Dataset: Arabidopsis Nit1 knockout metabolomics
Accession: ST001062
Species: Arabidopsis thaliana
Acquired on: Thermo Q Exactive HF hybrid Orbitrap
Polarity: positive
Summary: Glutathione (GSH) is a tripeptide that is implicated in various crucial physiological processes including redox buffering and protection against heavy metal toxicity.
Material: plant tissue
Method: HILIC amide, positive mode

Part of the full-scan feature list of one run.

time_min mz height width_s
9.82 391.150 2.4e6 3
9.82 405.162 1.8e6 2
9.83 662.215 5.4e6 4
9.83 207.098 3.4e6 2
9.83 184.064 1.3e6 5
9.84 185.077 8.6e6 18
9.84 513.097 3.0e6 2
9.84 205.082 2.7e6 15
9.84 148.060 2.7e6 37
9.84 325.071 2.3e6 2
9.84 246.218 1.6e6 3
9.84 240.072 1.4e6 14
9.85 262.140 5.1e6 2
9.85 290.146 3.8e6 2
9.85 422.087 1.9e6 2
9.86 102.055 2.8e6 4
9.87 251.161 6.0e6 3
9.89 133.061 2.5e6 37
9.90 168.066 5.2e6 3
9.90 608.090 3.5e6 3
9.90 298.188 3.3e6 3
9.90 98.060 1.9e6 3
9.90 118.065 1.8e6 49
9.90 74.097 1.6e6 67
9.91 144.066 6.9e6 3
9.91 102.055 4.1e6 5
9.91 123.055 3.8e6 15
9.91 84.045 3.6e6 21
9.91 349.136 2.4e6 4
9.91 126.055 2.3e6 4
9.91 96.045 2.3e6 2
9.91 61.040 2.2e6 32
9.91 469.215 1.9e6 3
9.92 180.088 5.0e6 2
9.92 118.086 3.7e6 27
9.92 128.071 1.4e6 24
9.93 323.109 2.1e6 3
9.93 486.146 3.0e6 3
9.93 293.700 2.3e6 3
9.94 389.096 7.0e6 3
